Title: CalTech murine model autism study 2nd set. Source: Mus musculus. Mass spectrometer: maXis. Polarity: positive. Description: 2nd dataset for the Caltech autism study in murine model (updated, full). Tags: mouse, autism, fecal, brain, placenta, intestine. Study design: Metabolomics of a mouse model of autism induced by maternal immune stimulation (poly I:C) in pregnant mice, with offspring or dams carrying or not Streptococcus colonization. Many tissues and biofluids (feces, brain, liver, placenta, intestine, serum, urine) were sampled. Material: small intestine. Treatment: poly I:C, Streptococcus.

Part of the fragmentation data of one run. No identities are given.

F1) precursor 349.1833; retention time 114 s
strong (>30%): 349.1823
medium (5-30%): 84.0463 90.9375 114.0948 116.0671 170.0592 201.1237 248.0832 265.1454 299.0529 319.0347 342.6649 344.1487 347.1771

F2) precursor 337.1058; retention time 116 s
strong (>30%): 189.0753 337.1053
medium (5-30%): 84.0834 85.0770 120.0814 130.0502 132.0761 177.0585 206.0992 248.9738 249.1274 263.0113 327.6943 335.1447

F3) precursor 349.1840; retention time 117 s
strong (>30%): 349.1853
medium (5-30%): 120.0808 186.1078 210.1233 214.1533 244.1739 260.0099 322.1579 333.1253 347.1268 347.2052
weak (<5%): 130.0679 335.8524 344.9130

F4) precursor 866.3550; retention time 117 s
strong (>30%): 460.2018 866.3530
medium (5-30%): 199.1110 207.1165 227.1003 284.1245 399.1545 407.1654 442.1930 461.2141 542.0286 633.2465 690.2758 864.7684

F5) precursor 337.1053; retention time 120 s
strong (>30%): 337.1072
medium (5-30%): 85.0110 86.0815 131.0881 132.0107 149.0103 156.0834 184.9977 188.9188 190.0848 231.0143 243.0471 314.1707 316.0974

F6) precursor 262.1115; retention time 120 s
strong (>30%): 223.0494 262.1102
medium (5-30%): 86.9937 120.0819 123.0770 132.0104 138.0433 145.0836 166.9768 186.9846 198.0969 233.1156 235.1855 244.0560

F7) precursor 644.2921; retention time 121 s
strong (>30%): 205.1185
medium (5-30%): 129.0661 147.0781 256.1354 259.1154 284.1324 304.1902 492.7029 527.2080 542.2364 542.7312 585.7485 586.2538 644.2979

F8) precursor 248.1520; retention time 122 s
strong (>30%): 129.1401 156.0448 186.9837 188.0275 195.0468 196.1247 212.1746 216.9307 225.0891 226.0610 226.0956 229.2000 243.0942
medium (5-30%): 143.1179

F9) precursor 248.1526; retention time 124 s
strong (>30%): 225.0889 248.1559
medium (5-30%): 84.0775 123.0836 129.1438 155.1159 159.9397 202.0207 221.0292 226.0918 226.9872 227.1315 230.2069 244.0837

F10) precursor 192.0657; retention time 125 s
strong (>30%): 146.0597 174.0538 192.0634
medium (5-30%): 121.9588 128.0539 129.0495 132.0450 147.0489 147.0625 148.9966 155.0358 156.0084 157.0959 183.0984

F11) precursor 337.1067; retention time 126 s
strong (>30%): 337.1095
medium (5-30%): 110.0700 137.0462 144.0663 187.1166 203.9954 213.0885 220.9957 223.1513 235.9986 265.1382 274.7318 279.0573 289.0898

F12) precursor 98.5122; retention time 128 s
strong (>30%): 96.0103 98.5129
medium (5-30%): 86.5038 89.5066
weak (<5%): 87.5054

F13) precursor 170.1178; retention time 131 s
strong (>30%): 170.1151
medium (5-30%): 97.1003 107.0876 130.0026 130.9789 132.9159 142.1221 143.1158 146.0446 146.9967 148.0208 152.1099 153.0955 168.0723

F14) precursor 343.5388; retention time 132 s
strong (>30%): 120.0830 255.1450
medium (5-30%): 137.0630 158.0984 214.1339 221.0342 251.0683 251.0938 295.1821 307.1096 314.2054 322.9942 327.9952 341.1960

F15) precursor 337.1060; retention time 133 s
strong (>30%): 337.1068
medium (5-30%): 86.0947 120.0856 136.0458 184.9838 190.0453 212.0417 218.0499 220.0337 222.9475 259.0334 279.7853 302.7453 335.1833

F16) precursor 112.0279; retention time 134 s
strong (>30%): 79.0195 88.0037 88.0244 93.0205 99.0235 100.0023 102.1127 106.0307 109.0152

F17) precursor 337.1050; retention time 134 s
strong (>30%): 337.1075
medium (5-30%): 105.0646 130.0641 195.0590 207.0331 233.0504 251.0831 256.0661 263.0092 264.9960 303.0448 311.1969 313.9411 318.1551

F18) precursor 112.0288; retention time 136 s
strong (>30%): 93.0224 99.0206 112.0300
medium (5-30%): 97.0275 106.0322 109.0162 109.0245
weak (<5%): 88.9504

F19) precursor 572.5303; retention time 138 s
strong (>30%): 526.5067
medium (5-30%): 149.0072 158.0969 167.0277 173.1257 198.0878 198.9994 200.0782 205.1208 227.1023 293.1165 315.1545 546.9299 570.5755

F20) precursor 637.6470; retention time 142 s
strong (>30%): 637.6501
medium (5-30%): 84.0810 129.1017 147.1132 213.0932 226.1174 234.1468 244.1242 247.0826 264.1371 428.7750 551.7311 585.2505 635.8512

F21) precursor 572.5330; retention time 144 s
strong (>30%): 526.5109
medium (5-30%): 201.1291 292.0235 336.9760 369.1605 497.9948 526.9998 531.3027 547.0171 562.0483 566.5728 568.9711 569.1617 570.5532

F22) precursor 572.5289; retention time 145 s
strong (>30%): 231.0985 526.5084
medium (5-30%): 97.9665 367.2613 396.0752 483.2601 485.5448 510.1188 527.0072 547.0103 556.9212 561.5551 570.6649 570.8101

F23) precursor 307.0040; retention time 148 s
strong (>30%): 307.0071
medium (5-30%): 86.0967 92.0494 104.0477 116.9822 135.0402 149.0119 200.9887 203.0262 203.9914 249.9981 268.0381 305.2430
weak (<5%): 304.9071

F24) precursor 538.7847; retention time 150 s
strong (>30%): 86.0945 120.0814 203.0706 260.2048 451.4875 498.4944 522.6600 535.6164 536.1531 536.7807 537.0250 538.7834
medium (5-30%): 185.9990 459.2688

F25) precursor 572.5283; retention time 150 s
strong (>30%): 526.5089
medium (5-30%): 149.0196 245.9363 285.0212 335.1268 411.2591 480.9174 505.7325 509.8134 526.9985 528.5005 535.5145 569.3400 570.3120

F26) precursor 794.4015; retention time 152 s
strong (>30%): 794.4048
medium (5-30%): 155.0796 172.1093 187.1096 200.1030 235.1113 299.1721 368.1936 386.1994 467.2644 730.5281 790.4001 792.2544 792.4119

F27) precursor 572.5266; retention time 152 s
strong (>30%): 526.5059 527.0093 570.3152
medium (5-30%): 149.0086 149.0518 167.0218 167.0970 328.9607 330.1886 336.9400 496.9407 521.2768 540.7578 570.5549

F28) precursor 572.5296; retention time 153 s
strong (>30%): 526.5086
medium (5-30%): 131.0026 149.0165 155.0822 164.9800 199.1097 429.9473 519.0404 527.0082 531.9564 569.4731 569.8063 570.2800 570.3292

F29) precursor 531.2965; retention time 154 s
strong (>30%): 531.2955
medium (5-30%): 104.0534
weak (<5%): 84.0789 86.0976 129.1025 159.0880 317.1732 402.2678 431.2518 513.3867 526.2354 528.2662 528.7501 529.2906

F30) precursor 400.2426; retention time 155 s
strong (>30%): 120.0821 143.1180 171.1123 343.8719
medium (5-30%): 104.0561 121.0835 167.0812 173.1291 245.1289 272.1731 298.1774 344.2044 392.7676 400.2373

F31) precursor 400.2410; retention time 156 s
strong (>30%): 120.0801 121.0836 143.1172 171.1098
medium (5-30%): 167.0654 173.1278 185.0934 195.0768 273.1560 274.1823 327.1553 343.8755 393.2451 396.4801

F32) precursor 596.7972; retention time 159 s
strong (>30%): 596.7982
medium (5-30%): 120.0800 136.0743 169.0984 175.0958 211.1495 219.1092 286.1542 325.2211 452.7538 473.2184 593.5796 593.8240 594.8229

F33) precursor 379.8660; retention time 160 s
strong (>30%): 120.0833 129.1016 379.8657
medium (5-30%): 84.0439 84.0824 121.0848 200.1443 227.1035 260.0709 274.0900 317.1754 373.8636 374.1827 374.2511

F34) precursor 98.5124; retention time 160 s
strong (>30%): 77.9995 79.0263 86.0082 87.0039 95.9941 96.0076
medium (5-30%): 90.9465

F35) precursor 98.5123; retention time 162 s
strong (>30%): 87.0046 95.0155
medium (5-30%): 86.0178 94.9974 95.9321 96.0126 96.0872

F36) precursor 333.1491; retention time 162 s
strong (>30%): 333.1499
medium (5-30%): 97.0114 130.0519 137.0959 149.0621 151.0559 154.1203 195.0849 212.1136 230.1181 230.1378 231.1242 277.0186 298.1109

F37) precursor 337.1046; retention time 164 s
strong (>30%): 255.0669 335.0299 337.1017
medium (5-30%): 130.9302 145.9516 154.1242 163.0918 181.0481 207.0087 245.0548 245.0817 246.9977 256.0773 262.9991

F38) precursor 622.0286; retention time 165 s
strong (>30%): 622.0280
medium (5-30%): 86.0966 321.1308 322.1364 540.0073
weak (<5%): 160.0700 244.1647 287.9433 331.9584 393.9621 526.5071 532.4843 605.7963 618.8045

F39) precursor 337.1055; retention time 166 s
strong (>30%): 337.1033
medium (5-30%): 110.0678 121.0882 148.0453 148.0871 170.0995 204.1014 223.0652 227.1730 227.2109 255.0587 255.9962 318.1963 335.0296

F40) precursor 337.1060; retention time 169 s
strong (>30%): 337.1054
medium (5-30%): 86.0965 153.0505 158.0213 179.0605 227.0679 239.1639 241.0677 252.0435 255.0665 261.0310 268.0709 319.2741 335.0037

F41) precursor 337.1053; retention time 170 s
strong (>30%): 337.1067
medium (5-30%): 183.0288 221.0044 226.9999 227.0310 241.0829 245.0516 263.0717 271.2089 275.0320 282.7899 295.9889 307.1761 314.0897

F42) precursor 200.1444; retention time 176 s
strong (>30%): 200.1456
medium (5-30%): 158.9637 170.0963 175.0099 176.9724
weak (<5%): 128.9502 131.0045 146.9605 153.0100 153.9572 170.0752 171.1103 176.0155 178.0391

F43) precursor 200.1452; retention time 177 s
strong (>30%): 200.1449
medium (5-30%): 84.0822 91.0536 110.9749 123.0798 125.0056 128.9518 129.9548 131.0042 142.9840 147.0379 170.0986 170.8379 176.9796

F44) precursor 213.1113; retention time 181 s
strong (>30%): 213.1120
medium (5-30%): 125.9867 138.9630 139.0173 156.0488 165.9993 175.0272 176.9815 193.9939 199.1146 201.0045 206.9887

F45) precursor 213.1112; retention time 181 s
strong (>30%): 213.1122
medium (5-30%): 83.0207 85.9628 125.9645 132.0054 144.0030 161.9783 162.0125 167.0611 176.0737 178.0773 183.1547 186.1713 195.1265

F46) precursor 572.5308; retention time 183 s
strong (>30%): 526.5042 527.0104
medium (5-30%): 145.0418 177.0991 297.0644 321.9310 322.9964 329.1545 444.9723 548.9921 557.2488 564.4281 569.0844 570.2451

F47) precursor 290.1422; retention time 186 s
strong (>30%): 290.1418
medium (5-30%): 97.0136 105.0286 123.0268 132.0094 137.0969 190.9567 196.0649 212.1101 239.9291 240.1081 244.1442 258.1106 273.1223

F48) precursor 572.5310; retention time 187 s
strong (>30%): 526.5069
medium (5-30%): 84.0767 129.1041 131.0007 149.0135 234.9585 424.9904 451.1854 481.0095 527.0140 527.5161 544.0934 547.0419 565.9792

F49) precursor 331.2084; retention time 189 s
strong (>30%): 329.1931 331.2083
medium (5-30%): 136.0774 149.0544 151.0697 165.0130 179.0529 218.1907 229.0241 238.0264 281.0030 281.1436 302.1208 313.1554

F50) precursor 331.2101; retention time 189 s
strong (>30%): 331.2109
medium (5-30%): 115.9539 121.1021 156.0242 161.0673 205.0374 212.0407 247.1177 263.0548 277.0193 283.0182 329.2007
weak (<5%): 100.9913 226.8879

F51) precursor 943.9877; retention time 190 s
strong (>30%): 943.9899
medium (5-30%): 143.1232 155.0814 202.1003 409.1610 456.0115 495.9367 500.1930 512.5259 565.0062 699.3928 830.9231 922.0438 942.0351

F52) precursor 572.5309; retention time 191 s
strong (>30%): 526.5101
medium (5-30%): 86.0947 167.0252 187.9993 339.9426 363.0395 369.1601 410.0807 426.8705 451.4991 527.0074 527.5177 535.1114 570.8194

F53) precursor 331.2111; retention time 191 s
strong (>30%): 331.2092
medium (5-30%): 120.0814 145.0520 184.9169 200.0387 233.9637 249.1249 264.9489 272.1077 301.0230 320.1152 320.1589 329.1975 329.2355

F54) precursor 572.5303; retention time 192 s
strong (>30%): 526.5061
medium (5-30%): 131.0008 136.0810 149.0155 173.0891 201.1145 226.0865 243.1174 261.1985 328.0820 350.0187 424.9829 527.0062 547.5259

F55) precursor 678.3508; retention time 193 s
strong (>30%): 126.0221 337.2552 462.2674 480.2780 498.2915 516.3024
medium (5-30%): 161.1345 265.2003 355.2652 463.2701 481.2810 482.2856 499.2923 500.2929

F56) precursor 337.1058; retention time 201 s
strong (>30%): 337.1027
medium (5-30%): 120.0808 145.0998 151.0116 164.0162 187.1213 188.9265 215.1010 227.0072 259.1675 280.9801 299.8295 313.2028 313.9275

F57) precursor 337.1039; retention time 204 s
strong (>30%): 337.1054
medium (5-30%): 89.0594 131.0051 143.1612 180.0685 181.1362 210.8899 234.9109 248.0891 263.0111 264.9691 272.1277 325.9557 335.2336

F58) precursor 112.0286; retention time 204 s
strong (>30%): 112.0282
medium (5-30%): 82.0220 84.0149 90.9439 93.0199 94.0220 97.0143 99.0165
weak (<5%): 82.9825 97.0297

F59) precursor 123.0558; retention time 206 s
strong (>30%): 123.0554
medium (5-30%): 99.9478

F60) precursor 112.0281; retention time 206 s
strong (>30%): 93.0218 112.0286
medium (5-30%): 90.9458 102.0271 106.0105 109.0338
weak (<5%): 90.0184

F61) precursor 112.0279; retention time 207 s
strong (>30%): 93.0208 112.0280
medium (5-30%): 84.0154 90.0135 97.0337 98.0068 99.0197 100.9893 101.0114

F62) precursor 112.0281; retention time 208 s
strong (>30%): 112.0298
medium (5-30%): 84.0155 88.0202 92.8989 93.0075 97.0311 99.0202 100.0271
weak (<5%): 74.9768

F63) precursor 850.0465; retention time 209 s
strong (>30%): 807.9979 850.0421
medium (5-30%): 186.1280 230.1180 675.9767 760.1917 790.1846 807.8189 808.9968 844.8777 847.0737 847.4566 847.5519 848.5367

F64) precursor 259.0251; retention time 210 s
strong (>30%): 167.0221 223.0507
medium (5-30%): 103.0770 129.0715 133.0043 166.9700 184.9774 186.9985 199.0627 222.9426 225.0242 236.0406 241.0588 252.9505

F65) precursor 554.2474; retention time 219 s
strong (>30%): 554.2461
medium (5-30%): 500.2116 518.2287 536.2336 537.2385
weak (<5%): 460.1614 480.2814 498.2957 501.2177 502.2549 519.1917 519.2324 520.2343 545.2330

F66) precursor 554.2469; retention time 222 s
strong (>30%): 554.2488
medium (5-30%): 419.3945 422.9934 442.1048 447.2224 500.2179 518.2121 519.2228 519.7843 536.2337 536.2855 537.2355 538.2362 540.2358

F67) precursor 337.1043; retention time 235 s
strong (>30%): 337.1079
medium (5-30%): 114.0104 117.0882 131.0052 139.0759 234.9989 251.0253 255.0978 256.9942 259.9829 260.9572 289.9821 298.0210 335.1224

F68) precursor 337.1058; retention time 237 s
strong (>30%): 337.1035
medium (5-30%): 119.0028 155.8120 184.0200 189.9600 191.0151 194.9279 234.0098 263.0224 295.0021 299.1738 313.2104 319.2827 331.2073

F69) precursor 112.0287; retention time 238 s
strong (>30%): 112.0288
medium (5-30%): 74.9430 84.0165 88.0247 90.0207 92.8635 93.0189 99.0197 109.0222

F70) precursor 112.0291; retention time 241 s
strong (>30%): 112.0303
medium (5-30%): 75.0432 84.0161 90.9466 93.0206 97.0283 99.0192 103.0213 106.0165

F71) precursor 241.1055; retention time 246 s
strong (>30%): 241.1053
medium (5-30%): 99.0463 111.1184 131.0015 132.0599 153.0326 171.1215 181.9945 194.0085 207.0824 232.0786

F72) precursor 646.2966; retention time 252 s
strong (>30%): 554.2480 572.2552
medium (5-30%): 500.2165 518.2252 536.2220 554.1918 555.2502 556.2507 573.2540 646.2937
weak (<5%): 86.1005 501.2142 574.2567 644.2818

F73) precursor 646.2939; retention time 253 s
strong (>30%): 554.2494 555.2503
medium (5-30%): 518.2308 536.2355 572.2596 573.2632 646.2966
weak (<5%): 500.2156 516.8214 519.2284 537.2180 554.7574 556.2418 558.2408

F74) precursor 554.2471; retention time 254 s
strong (>30%): 554.2474
medium (5-30%): 148.0019 500.2130 519.2380 536.2391 539.2762 551.3102
weak (<5%): 129.1074 177.0601 463.1699 483.2296 484.2469 518.2291 538.2706

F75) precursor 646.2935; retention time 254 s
strong (>30%): 554.2449
medium (5-30%): 536.2458 555.1982 555.2500 572.2573 646.2881
weak (<5%): 316.1686 393.2021 478.5142 518.2301 520.2325 556.2258 573.2441 644.0200

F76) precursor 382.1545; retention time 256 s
strong (>30%): 182.0523 194.0533 250.1123
medium (5-30%): 133.0893 152.0539 204.9617 239.0477 251.1133 266.0146 290.0907 290.7938 294.9254 362.8922 363.1318

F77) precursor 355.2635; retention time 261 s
strong (>30%): 355.2647
medium (5-30%): 99.0438 117.0666 173.1257 180.1090 183.1171 212.1544 213.1455 215.1747 224.9249 225.1640 277.1075 285.8122 332.2206

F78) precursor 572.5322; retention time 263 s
strong (>30%): 526.5061
medium (5-30%): 140.0655 167.0261 169.0184 201.1232 225.0514 241.9277 296.0130 301.9250 321.9274 486.9508 527.0004 547.0155 569.2567

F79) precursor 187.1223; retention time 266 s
strong (>30%): 187.1239
medium (5-30%): 145.1041 148.0049 163.0005 163.1115 164.9767 165.0758 167.0244 176.1086 181.0150

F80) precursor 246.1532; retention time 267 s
strong (>30%): 246.1511
medium (5-30%): 81.0644 142.1617 155.0681 157.0018 166.9668 229.1302 232.1339 241.9971
weak (<5%): 87.0195 97.0970 186.9802 200.1476 207.0665

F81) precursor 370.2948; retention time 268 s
strong (>30%): 370.2986
medium (5-30%): 84.0770 135.1209 154.1182 172.1413 188.1430 209.2284 219.0309 223.0642 246.1693 259.1174 272.1890 278.2465 363.9331

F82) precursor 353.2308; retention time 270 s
strong (>30%): 353.2303
medium (5-30%): 169.1086 187.0431 187.9822 194.9149 198.0621 202.9570 229.9766 261.1431 271.0686 281.0908 306.1268 306.1510 328.3494

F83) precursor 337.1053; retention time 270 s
strong (>30%): 337.1064
medium (5-30%): 123.0412 186.0972 195.0152 198.9964 199.0490 229.1596 233.0374 258.8287 299.0463 305.1186 307.0345 320.2372 335.2045

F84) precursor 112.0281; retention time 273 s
strong (>30%): 112.0273
medium (5-30%): 75.0089 84.0160 88.0238 92.9805 93.0240 97.0110 98.0078 99.0237 107.0002 109.0185

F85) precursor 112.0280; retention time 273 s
strong (>30%): 112.0291
medium (5-30%): 84.0143 88.0217 93.0216 97.0281 99.0136

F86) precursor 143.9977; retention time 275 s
strong (>30%): 122.0182 143.9962
medium (5-30%): 84.9609 104.0091 114.0881 125.9923 129.1482 140.0274

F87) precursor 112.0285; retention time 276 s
strong (>30%): 93.0169 112.0292
medium (5-30%): 88.0218 92.9862 97.0088 97.0266 99.0162 101.0157
weak (<5%): 106.1253

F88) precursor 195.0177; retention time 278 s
strong (>30%): 87.0368 110.9133 131.0034 135.0473 136.0486 148.1148 148.9988 157.0443 168.9721 172.9725 184.0141 195.0206

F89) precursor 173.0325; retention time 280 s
strong (>30%): 150.0153
medium (5-30%): 90.9053 100.9936 118.0672 131.0024 131.0862 132.0010 133.0418 148.9794 149.9424 150.9983 167.0185 173.0291

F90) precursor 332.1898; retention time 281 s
strong (>30%): 332.1910
medium (5-30%): 95.0887 132.0124 149.0599 151.0592 158.1064 212.1128 226.9622 230.1210 232.9833 268.1456 286.1907 291.1500 315.1669

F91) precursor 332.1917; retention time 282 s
strong (>30%): 332.1920
medium (5-30%): 131.0905 132.0125 149.0593 151.0620 185.0299 230.1232 243.9887 258.1102 259.1183 273.2268 315.1654 321.6655 330.2126
